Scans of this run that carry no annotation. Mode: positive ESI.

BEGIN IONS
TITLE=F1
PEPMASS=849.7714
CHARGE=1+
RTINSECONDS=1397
832.5889 140
831.7296 63
604.5371 32
603.5525 18
578.4740 256
577.4507 166
576.4368 999
575.4847 637
574.4886 12
552.4394 298
551.4389 229
550.4178 203
549.4456 133
319.3201 14
313.2499 18
263.2493 19
END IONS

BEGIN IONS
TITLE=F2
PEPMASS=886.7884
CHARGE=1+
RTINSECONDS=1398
869.6579 999
869.0545 176
851.6321 114
785.4947 14
771.4844 16
631.5851 14
617.4399 17
615.4110 66
613.6042 35
603.4851 48
602.5577 18
601.4254 536
600.5666 12
599.4395 334
591.4047 46
589.4466 589
587.4515 482
575.4302 19
573.5295 38
564.4849 12
337.2788 18
325.0748 14
END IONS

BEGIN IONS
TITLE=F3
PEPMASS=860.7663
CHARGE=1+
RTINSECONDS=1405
843.5415 727
842.5602 327
825.7050 226
604.6466 383
603.5059 960
602.4783 648
601.4792 999
589.4013 235
587.3777 582
575.5365 581
573.4382 76
563.5170 817
561.5907 762
546.4896 119
530.6786 92
529.4543 111
528.4924 120
494.8199 78
452.1134 81
387.3192 61
340.3676 73
245.1630 64
END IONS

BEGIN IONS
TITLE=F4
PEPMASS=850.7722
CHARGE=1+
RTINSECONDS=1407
833.6024 75
832.5810 83
814.6426 13
605.4707 16
604.4529 40
603.4160 11
579.4360 78
578.4652 264
577.4469 498
576.4674 999
575.5424 366
553.4613 155
552.4575 319
551.4883 223
550.4438 183
549.4480 87
314.3058 10
313.2470 16
264.0930 16
263.2296 18
END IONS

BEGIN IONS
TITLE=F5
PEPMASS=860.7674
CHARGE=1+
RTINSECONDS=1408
843.5612 923
842.5848 154
841.6565 126
825.6033 117
635.5551 51
615.4539 55
604.6285 196
603.4431 448
602.4061 228
601.4709 999
589.5435 133
587.4417 729
575.4261 473
574.7850 77
573.6780 131
563.4558 750
561.4081 854
546.2963 121
529.6521 103
528.6259 47
527.4886 58
482.3979 55
END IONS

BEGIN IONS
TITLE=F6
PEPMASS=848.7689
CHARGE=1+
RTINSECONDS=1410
831.6040 50
831.0580 25
830.4686 17
603.5021 42
577.4337 195
576.4877 22
575.4434 999
574.4308 55
573.4458 25
551.4734 381
550.5313 29
549.4329 199
547.3573 11
313.3654 18
263.1877 26
END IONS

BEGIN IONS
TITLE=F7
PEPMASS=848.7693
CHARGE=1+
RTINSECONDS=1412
831.6058 72
603.4063 26
577.4189 196
575.4199 999
574.6205 20
551.4385 341
549.3980 194
313.2336 19
263.2031 19
END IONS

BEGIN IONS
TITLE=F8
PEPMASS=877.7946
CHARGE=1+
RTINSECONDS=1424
860.6165 999
859.2266 16
842.5838 124
734.5840 19
606.4782 50
605.3845 44
604.5043 588
603.4515 802
602.4409 365
601.4271 58
594.5641 15
585.6730 19
580.4319 339
579.4951 373
578.4797 603
577.4318 584
576.5560 283
575.4509 44
528.5876 14
319.0724 15
315.2872 22
314.2154 20
END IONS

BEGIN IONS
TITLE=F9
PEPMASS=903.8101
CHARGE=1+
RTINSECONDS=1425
886.5872 999
868.6321 145
802.5369 11
702.2911 11
674.6041 12
647.5101 14
635.7728 11
630.7773 11
623.4467 22
611.7194 14
606.6362 175
605.4931 194
604.4561 713
603.4300 789
602.4619 395
601.3777 131
590.5768 14
589.4946 25
575.2917 21
520.3242 15
320.2120 12
319.3613 13
END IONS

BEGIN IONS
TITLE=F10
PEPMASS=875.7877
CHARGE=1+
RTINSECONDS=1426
858.7874 60
858.1159 38
857.5693 463
839.6263 72
603.4608 67
602.3615 97
601.4525 999
578.4354 37
577.4492 503
576.4669 43
575.4998 622
574.9935 35
573.4671 14
339.2841 12
313.2147 25
263.1545 15
END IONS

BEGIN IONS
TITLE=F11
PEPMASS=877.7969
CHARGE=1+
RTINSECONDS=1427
861.1480 23
860.5875 999
859.6659 15
842.7609 120
635.4503 11
606.3741 39
605.4300 62
604.4858 765
603.4723 689
602.4622 411
601.4993 111
591.6724 15
580.4745 280
579.4977 406
578.5035 615
577.4504 570
576.4547 252
575.4766 86
574.4135 13
319.3391 17
314.3582 19
264.2512 14
END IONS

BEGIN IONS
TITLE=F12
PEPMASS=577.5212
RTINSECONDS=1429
503.3789 152
502.4693 101
321.2403 200
320.2114 319
319.1510 204
314.2433 115
313.2229 328
265.1818 999
264.1671 192
263.0992 185
247.1200 349
246.1326 59
245.1473 79
239.0543 413
177.0588 85
175.0065 79
165.0034 89
163.0030 137
150.9596 102
148.9650 175
137.0014 86
134.9793 180
END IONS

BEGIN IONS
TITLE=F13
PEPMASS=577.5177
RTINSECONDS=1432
503.4043 148
502.4460 70
321.2276 174
320.1961 252
319.2071 173
314.2109 109
313.2664 294
265.1534 999
264.1805 169
263.1719 140
247.1876 268
246.1409 64
245.1377 67
239.0231 339
221.0958 62
176.9774 75
165.0535 68
163.0159 136
151.0119 91
149.0272 157
136.9865 83
134.9923 141
END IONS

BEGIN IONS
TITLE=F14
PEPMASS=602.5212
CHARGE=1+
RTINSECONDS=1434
546.4021 349
545.4700 245
528.4633 430
527.4375 313
510.4026 193
340.2473 165
339.2467 403
337.2133 184
321.2258 182
320.2210 303
319.2257 999
266.1834 181
265.1873 850
264.2000 231
263.1619 689
247.2109 247
245.1448 300
177.0490 156
175.0332 184
163.0353 213
161.0173 194
149.0031 235
END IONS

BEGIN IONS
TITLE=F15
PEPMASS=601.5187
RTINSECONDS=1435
545.4145 300
527.4102 507
509.3441 187
339.2517 449
337.1919 185
321.2617 181
319.2042 999
301.1524 103
265.1573 797
263.1328 621
247.1823 223
245.1221 323
203.0325 76
189.0468 109
177.0226 142
175.0408 216
173.0794 81
162.9847 196
160.9762 114
149.0275 175
147.0030 106
144.9921 86
END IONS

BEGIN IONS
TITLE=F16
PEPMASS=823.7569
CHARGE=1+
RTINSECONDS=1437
806.9075 56
806.2675 22
639.8129 30
578.6080 228
577.5410 65
566.4973 13
552.5740 428
551.4304 74
550.4985 999
549.4610 265
539.4078 15
526.3160 13
524.3422 231
523.4260 55
513.4513 74
441.4915 18
411.3156 13
409.2335 26
225.1063 25
199.1783 43
194.9471 15
END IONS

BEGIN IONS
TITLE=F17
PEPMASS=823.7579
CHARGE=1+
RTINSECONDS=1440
806.7812 98
806.2478 206
578.7159 140
577.8892 99
577.2105 145
566.6314 62
552.4357 407
551.4940 26
550.3671 999
549.4956 425
548.3551 129
524.4355 172
523.6537 228
510.6873 199
495.3489 47
411.3489 60
409.2258 16
313.1313 15
299.3631 24
188.1346 39
END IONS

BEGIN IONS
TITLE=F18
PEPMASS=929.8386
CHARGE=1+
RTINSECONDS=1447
912.6317 999
911.6118 38
894.5804 140
658.6359 20
655.5162 23
632.5425 245
631.5145 178
630.4813 543
629.4636 335
627.5283 18
616.3183 35
607.6261 41
606.6850 33
604.4216 37
603.6506 33
602.4576 439
601.4701 347
599.4313 18
579.6026 17
367.2574 19
317.2726 19
287.1646 17
END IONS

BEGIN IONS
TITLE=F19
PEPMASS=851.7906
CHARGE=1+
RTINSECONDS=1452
834.6448 83
833.5739 39
580.4114 18
579.4763 34
578.4687 951
577.4556 999
576.5090 175
575.5576 27
554.4568 32
553.4655 98
552.4621 377
551.4663 377
550.3422 28
END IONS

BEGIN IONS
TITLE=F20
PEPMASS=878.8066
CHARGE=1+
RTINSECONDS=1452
861.5752 76
860.5659 289
842.5633 15
606.4492 19
605.4976 112
604.4917 683
603.4557 332
602.4976 19
580.5079 51
579.5018 227
578.4869 999
577.4641 518
576.5516 86
575.5241 41
END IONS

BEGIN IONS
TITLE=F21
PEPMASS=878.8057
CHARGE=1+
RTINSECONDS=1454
861.7512 32
860.5702 271
842.6173 19
606.4519 16
605.4734 48
604.4704 646
603.4841 327
602.5061 25
580.4583 56
579.5024 95
578.4857 999
577.4920 524
576.5189 69
575.5201 33
END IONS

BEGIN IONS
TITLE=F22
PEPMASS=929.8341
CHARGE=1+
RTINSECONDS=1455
913.1256 35
912.5422 999
911.4136 67
894.6441 98
893.5835 17
828.7173 21
814.7310 13
632.6075 294
631.5757 160
630.5457 641
629.5070 343
628.5958 14
627.3853 14
608.4552 15
604.5316 79
603.4890 18
602.4572 430
601.5458 338
600.4770 42
599.4985 21
347.1592 12
338.2622 12
END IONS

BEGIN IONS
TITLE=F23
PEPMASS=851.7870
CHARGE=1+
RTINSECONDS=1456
834.5118 21
833.5077 55
579.4302 18
578.4583 264
577.4490 999
576.4854 64
575.5029 16
553.4556 24
552.4120 104
551.4678 325
550.4776 10
549.3668 12
END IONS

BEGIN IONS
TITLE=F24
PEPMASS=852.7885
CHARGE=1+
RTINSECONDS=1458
835.9039 44
835.3389 64
596.5029 20
590.4420 12
581.4919 31
579.5083 999
578.3943 800
577.5252 180
555.6407 11
553.4073 304
552.3774 267
551.8479 11
551.2831 148
550.5798 22
549.4872 28
413.1337 16
316.1051 15
END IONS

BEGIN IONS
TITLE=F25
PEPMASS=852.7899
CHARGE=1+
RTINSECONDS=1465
835.6832 114
579.4433 999
578.4858 875
577.4189 182
553.4661 360
552.5215 375
551.4555 136
END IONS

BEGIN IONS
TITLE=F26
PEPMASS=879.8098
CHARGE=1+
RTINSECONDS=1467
862.6379 471
862.0416 21
844.7034 19
767.6372 24
625.3201 41
623.5113 45
606.5109 390
605.5613 565
604.4458 267
603.4126 102
599.3104 35
597.4411 59
581.5465 109
580.4934 542
579.4379 999
578.4404 522
577.3613 159
576.4481 79
399.4306 25
341.4188 26
314.3823 22
311.2865 23
END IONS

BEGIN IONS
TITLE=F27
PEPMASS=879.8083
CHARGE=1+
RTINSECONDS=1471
862.5750 434
861.5795 17
844.5778 38
737.5190 20
632.8122 20
623.5004 82
607.5088 16
606.5176 685
605.6015 679
604.5269 312
603.5757 61
599.3906 19
597.4321 68
582.5763 80
581.4071 76
580.4109 756
579.4374 999
578.4161 521
577.4572 201
576.5018 52
575.4065 27
549.7724 23
END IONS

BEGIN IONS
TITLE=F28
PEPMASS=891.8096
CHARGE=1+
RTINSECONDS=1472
874.5901 357
635.6846 131
618.6236 741
617.5830 102
605.3274 105
604.5781 573
603.5422 618
597.6364 38
594.6622 158
592.6094 999
591.5831 503
577.4959 85
575.2782 176
561.6741 113
END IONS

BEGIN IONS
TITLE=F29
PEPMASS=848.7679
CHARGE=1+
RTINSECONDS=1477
831.5648 59
813.7794 15
603.6176 39
578.2615 10
577.3655 170
575.4791 999
574.9083 26
551.3954 341
549.3699 154
547.5661 10
319.2914 14
313.3775 17
END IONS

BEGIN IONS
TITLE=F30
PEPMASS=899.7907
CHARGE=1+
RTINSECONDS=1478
882.5942 999
881.6327 186
864.7986 35
770.6909 15
744.3105 17
711.5150 13
626.6673 19
625.6666 15
617.7645 15
615.6059 13
604.5266 37
603.5193 50
602.4307 274
601.3945 285
600.4470 347
599.4948 236
578.5671 72
577.9482 13
577.4111 32
527.5575 16
339.2014 21
255.1709 17
END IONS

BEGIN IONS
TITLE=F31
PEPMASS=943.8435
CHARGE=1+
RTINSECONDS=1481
926.7045 999
647.6364 38
646.6807 95
644.6914 348
643.6831 105
629.7273 46
622.5614 223
602.6364 37
599.8182 44
532.4545 49
END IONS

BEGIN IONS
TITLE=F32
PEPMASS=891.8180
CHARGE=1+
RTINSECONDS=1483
874.4631 338
856.7231 21
856.1970 34
620.4357 22
619.6127 27
618.4035 560
617.3821 85
606.3110 104
604.4705 798
603.5092 173
594.4028 249
593.5714 97
592.4713 999
591.4624 739
590.5927 214
578.3911 287
577.4711 331
576.3403 280
575.4086 141
563.4536 19
264.2027 21
263.0564 23
END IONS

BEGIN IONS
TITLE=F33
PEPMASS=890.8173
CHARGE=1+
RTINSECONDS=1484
873.5144 249
872.4890 47
855.6140 14
631.5325 22
619.4840 29
617.4623 450
616.5392 30
605.4765 45
604.5164 20
603.4358 448
602.4243 53
601.4002 16
593.4985 196
592.5060 37
591.4766 999
590.5571 65
589.4110 111
577.4558 306
576.4927 21
575.4594 193
563.4976 30
END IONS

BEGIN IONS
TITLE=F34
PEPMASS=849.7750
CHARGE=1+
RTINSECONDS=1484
832.9179 62
832.3997 50
814.7184 18
705.7657 19
578.4351 181
577.3587 99
576.4597 999
575.4534 485
574.4015 18
554.4973 20
552.4948 318
551.5234 260
550.5093 99
549.4865 48
314.3126 15
313.0542 17
END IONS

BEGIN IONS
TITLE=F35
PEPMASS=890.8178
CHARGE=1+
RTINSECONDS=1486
873.5132 234
872.4147 30
855.4478 20
631.5304 12
619.4983 41
617.4742 583
616.4306 12
605.4853 47
604.4072 13
603.4211 492
602.4034 23
601.4493 15
593.4900 246
592.4410 19
591.4511 999
590.4193 36
589.4612 128
577.4211 334
576.5031 16
575.4376 240
563.4914 25
339.1611 11
END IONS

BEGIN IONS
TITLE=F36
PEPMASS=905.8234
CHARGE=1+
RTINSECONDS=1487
888.5844 521
870.8105 111
649.6165 38
632.3955 131
631.7788 42
631.2416 102
625.5812 101
623.5300 173
608.6246 158
607.4320 117
606.5028 805
605.5571 999
604.4745 791
603.4092 359
602.4470 79
601.4160 60
578.5124 97
577.6779 72
577.1682 36
576.3696 65
549.6786 34
370.4202 23
END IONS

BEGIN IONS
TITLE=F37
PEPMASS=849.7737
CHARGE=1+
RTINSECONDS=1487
832.5577 75
604.1343 14
603.3347 12
578.5148 225
577.4118 75
576.4432 999
575.4277 398
554.4611 14
552.3763 330
551.4426 195
550.4817 93
549.5019 78
314.3379 26
313.2358 26
END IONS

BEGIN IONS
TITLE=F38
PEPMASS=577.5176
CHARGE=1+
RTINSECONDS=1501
521.3277 29
503.4216 171
321.1940 125
314.1647 37
313.2403 230
303.3159 22
297.2112 45
265.1554 999
247.1507 299
239.0624 305
221.1402 36
191.1887 36
178.9872 29
177.1064 46
165.0486 37
162.9835 90
152.9457 39
151.0800 83
149.0076 70
144.9497 24
136.9687 63
134.9847 115
END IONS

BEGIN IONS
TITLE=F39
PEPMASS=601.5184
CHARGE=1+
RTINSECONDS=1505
547.4095 31
529.5253 147
511.4971 31
341.2682 37
339.2681 262
323.2556 34
321.2424 136
320.2599 60
319.2368 114
303.2386 32
266.0788 34
265.1608 999
264.1504 47
263.1450 80
247.1776 286
245.1318 42
177.0040 46
165.0390 63
163.0813 74
153.0614 31
151.0261 37
148.9830 112
END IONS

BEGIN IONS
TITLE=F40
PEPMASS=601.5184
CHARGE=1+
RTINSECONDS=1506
545.4112 215
527.4249 324
509.4355 132
339.2710 409
337.2110 258
321.2463 151
319.2315 999
301.3243 83
265.1339 694
263.1713 598
247.1649 208
245.0842 262
213.0005 75
199.1307 71
191.0547 78
188.9848 102
177.0244 127
175.0398 158
173.0003 74
163.0165 218
161.0286 93
149.0098 179
END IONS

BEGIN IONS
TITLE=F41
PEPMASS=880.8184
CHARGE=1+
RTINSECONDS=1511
863.5249 155
862.5568 86
658.6167 11
624.4104 32
623.4457 34
607.4861 850
606.4778 999
605.5115 364
601.5613 12
600.4702 48
599.5306 35
598.4700 48
581.4966 539
580.4839 780
579.4956 987
578.4731 940
577.4344 384
553.5892 26
552.5104 41
551.3404 14
END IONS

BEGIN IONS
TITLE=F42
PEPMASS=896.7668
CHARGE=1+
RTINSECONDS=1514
880.1115 33
879.5619 999
861.5173 47
767.5525 13
623.5431 36
616.2622 13
614.5977 39
603.4747 27
601.2946 99
599.4230 350
597.5272 93
577.2976 19
575.4504 148
558.4077 13
551.5027 32
525.5217 29
523.3353 15
345.2700 16
337.2559 33
287.2562 20
264.3010 24
245.1009 14
END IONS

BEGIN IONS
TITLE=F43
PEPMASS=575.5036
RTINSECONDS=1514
501.4228 259
483.4045 68
339.2035 80
319.1838 999
313.1875 352
301.2021 111
265.1812 136
263.1592 605
245.1324 291
239.0500 176
237.1118 153
189.0359 99
177.0428 133
175.0332 157
162.9713 179
161.0209 149
149.0324 159
146.9993 93
145.0090 88
136.9473 115
134.9686 131
133.0736 73
END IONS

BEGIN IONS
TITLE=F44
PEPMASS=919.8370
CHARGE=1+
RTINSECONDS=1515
902.4998 999
645.5659 180
632.3847 146
631.5125 155
622.5818 484
620.6277 923
619.8035 667
619.2391 356
618.3897 166
617.5887 151
606.7115 148
604.5696 658
603.4322 341
598.3699 225
597.6586 136
592.3774 145
590.7369 158
577.6888 208
576.4792 305
575.3761 299
574.4674 359
573.4285 317
END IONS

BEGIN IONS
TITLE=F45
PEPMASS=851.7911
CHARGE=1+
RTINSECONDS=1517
834.4774 93
833.4484 34
606.4830 11
580.4683 16
579.4622 15
578.4795 800
577.4620 999
576.4354 47
553.4410 31
552.4374 317
551.4733 345
550.5209 20
549.4142 17
END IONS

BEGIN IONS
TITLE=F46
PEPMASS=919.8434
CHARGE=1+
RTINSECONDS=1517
902.5572 590
646.4341 289
639.3993 115
632.5209 114
622.3945 199
621.7217 124
620.4841 999
619.4561 462
618.5107 99
617.6570 77
606.5720 133
605.6223 132
604.6540 505
603.4922 334
598.5632 63
592.6261 74
591.7762 63
578.5991 100
577.7329 63
576.5905 111
575.6985 60
573.6528 75
END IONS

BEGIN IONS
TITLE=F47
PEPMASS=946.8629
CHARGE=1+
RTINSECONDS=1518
929.5809 867
911.4086 150
673.6678 45
651.6164 62
649.5891 163
648.6446 58
647.4325 349
646.4244 69
633.5876 37
625.6721 49
625.1149 68
606.8306 36
603.3700 82
602.6407 48
601.3948 999
600.4437 59
599.4968 173
339.3040 70
337.3427 59
313.3917 54
311.2545 108
293.2662 85
END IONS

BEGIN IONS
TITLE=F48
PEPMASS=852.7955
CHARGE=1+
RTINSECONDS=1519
835.6061 23
579.4866 999
578.4305 498
577.4012 153
553.3994 124
552.4455 175
551.4407 455
550.8856 16
END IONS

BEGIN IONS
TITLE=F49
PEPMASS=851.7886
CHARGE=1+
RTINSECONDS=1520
834.5432 19
833.4965 64
579.4788 23
578.4681 300
577.4189 999
576.4557 57
575.4377 18
553.4084 25
552.4396 112
551.4491 360
550.4836 16
549.4492 17
END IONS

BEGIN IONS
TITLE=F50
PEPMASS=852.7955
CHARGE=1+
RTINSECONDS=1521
835.4946 30
579.4148 999
578.5003 320
577.4100 106
553.4672 74
552.4968 98
551.4605 410
END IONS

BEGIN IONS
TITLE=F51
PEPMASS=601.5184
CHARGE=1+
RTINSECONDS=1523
545.4408 208
527.3875 370
509.3986 113
339.2530 446
337.1593 205
321.2134 128
320.2352 83
319.2398 999
301.2012 113
265.1566 699
263.1380 645
247.1754 230
245.1474 289
199.1152 78
189.0609 118
177.0045 134
175.0398 214
163.0291 241
161.0166 170
149.0275 178
146.9243 89
144.9884 86
END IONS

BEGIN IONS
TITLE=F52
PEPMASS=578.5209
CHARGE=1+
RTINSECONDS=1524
504.4190 85
503.3835 115
322.2863 46
321.2065 140
314.2109 68
313.2097 157
297.2137 34
266.1410 331
265.1491 999
248.2564 82
247.1432 273
240.0699 84
239.0480 263
221.0760 45
177.0623 54
165.0113 92
163.0277 56
153.1015 44
150.9441 74
148.9789 107
136.9719 60
134.9814 116
END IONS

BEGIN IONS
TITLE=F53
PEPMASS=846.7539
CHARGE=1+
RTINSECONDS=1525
829.6169 547
811.6343 129
745.6082 12
703.3138 11
671.7770 14
663.7242 12
603.4274 35
601.4138 201
600.5275 13
577.5372 135
576.0632 26
575.4525 643
573.4047 999
572.8953 48
551.5759 40
549.8875 33
549.3721 523
548.3455 24
547.4218 340
339.3510 18
317.2438 32
313.2623 11
END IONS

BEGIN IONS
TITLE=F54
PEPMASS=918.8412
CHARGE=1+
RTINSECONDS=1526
901.5767 293
900.8434 75
647.5233 22
645.5209 215
633.4622 21
631.5377 111
621.4955 234
620.4756 36
619.4818 999
618.5445 115
617.4213 215
605.4613 109
604.5060 49
603.4471 566
602.4447 48
599.6031 47
597.3219 48
591.4074 131
589.5018 48
577.4191 69
575.4343 133
573.4180 108
END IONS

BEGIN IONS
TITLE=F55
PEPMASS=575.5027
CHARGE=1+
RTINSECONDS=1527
501.3894 240
483.5376 82
339.2880 95
319.2056 999
313.2092 390
301.1927 110
265.2447 134
263.2120 569
249.2417 70
245.1595 280
239.0162 223
237.0840 129
235.1981 82
189.0558 83
177.0264 106
175.0259 188
173.0546 77
162.9989 182
161.0081 170
149.0224 174
146.9986 99
134.9821 158
END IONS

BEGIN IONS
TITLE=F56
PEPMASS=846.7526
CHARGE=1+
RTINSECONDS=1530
829.5474 746
811.6642 94
745.4236 18
731.2313 18
621.6932 20
617.7495 15
605.5485 36
603.3448 24
601.4033 225
587.4858 21
577.3270 64
576.4648 13
575.5392 756
574.4734 18
573.4173 999
551.5153 31
549.5150 672
548.6323 36
547.4271 276
546.6251 23
405.3108 25
319.2189 20
END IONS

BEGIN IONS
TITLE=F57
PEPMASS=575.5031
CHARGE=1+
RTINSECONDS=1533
501.5336 233
339.3845 87
319.2386 999
313.1960 354
301.1756 123
297.2774 81
265.2514 172
263.1282 657
245.1160 300
239.0310 234
237.1353 141
189.0425 114
177.1607 94
175.1469 234
173.0614 104
163.1402 185
161.0310 123
148.9622 185
147.0334 107
137.0780 84
134.9846 119
132.9295 109
END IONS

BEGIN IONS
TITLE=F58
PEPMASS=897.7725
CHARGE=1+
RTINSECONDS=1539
881.1234 19
880.5782 999
879.5189 87
862.5700 64
626.6248 15
624.5300 42
615.4572 45
614.5929 76
612.5818 16
602.3952 65
601.4676 40
600.4197 267
599.4779 193
598.5248 71
597.3906 45
578.4360 14
576.5981 97
575.4728 79
552.4413 35
551.6177 17
339.4106 19
264.2822 72
END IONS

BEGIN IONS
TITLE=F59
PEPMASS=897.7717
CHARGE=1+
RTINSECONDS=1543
880.5988 999
879.6629 83
862.6799 30
735.7353 21
698.4658 19
624.5376 26
615.4553 74
614.4926 170
602.6187 64
601.5687 87
600.4286 269
599.4726 194
598.4781 64
597.5584 73
597.0146 27
576.4822 142
575.4346 72
551.4375 27
287.1682 25
264.2520 128
262.0386 33
251.1549 23
END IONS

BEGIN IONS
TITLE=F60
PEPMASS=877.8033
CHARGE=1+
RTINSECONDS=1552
860.5761 87
859.5983 201
841.6046 24
605.4882 27
604.4816 181
603.4659 755
602.5267 74
601.4969 20
580.4407 25
579.5034 112
578.4289 297
577.4352 999
576.4835 61
575.4747 79
END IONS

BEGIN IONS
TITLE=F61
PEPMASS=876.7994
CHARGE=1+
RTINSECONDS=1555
859.6649 270
858.6455 513
841.5449 21
840.5924 64
605.5419 35
604.4465 56
603.4541 707
602.4746 664
601.4890 327
579.5041 120
578.4524 313
577.4600 999
576.5188 448
575.4854 264
574.9698 20
314.2764 13
313.1718 16
END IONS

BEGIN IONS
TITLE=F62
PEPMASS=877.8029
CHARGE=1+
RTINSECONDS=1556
860.6224 98
859.6608 234
841.6379 13
621.4083 11
605.4717 20
604.4889 246
603.4487 693
602.5021 72
601.4291 14
580.4906 24
579.4540 114
578.4701 382
577.4521 999
576.4506 77
575.4732 96
END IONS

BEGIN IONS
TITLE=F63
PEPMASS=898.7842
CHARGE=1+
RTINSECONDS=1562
881.6320 999
880.5853 20
863.5517 94
769.4502 16
715.5919 14
673.7982 11
627.3099 11
625.6068 20
603.4818 49
601.4352 528
600.5607 20
599.4902 351
598.5522 10
577.5592 29
576.6876 57
575.5142 14
570.5880 15
552.4753 15
327.4028 10
295.3345 11
264.1917 13
261.2920 22
END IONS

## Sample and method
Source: Mus musculus
Acquired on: LTQ-FT Thermo Scientific
Method: phospholipid positive mode LC-MS, FT-ICR
Genotype: wild type
Treatment: fasted, normal chow diet
Material: hepatocyte lipid droplets
Dataset: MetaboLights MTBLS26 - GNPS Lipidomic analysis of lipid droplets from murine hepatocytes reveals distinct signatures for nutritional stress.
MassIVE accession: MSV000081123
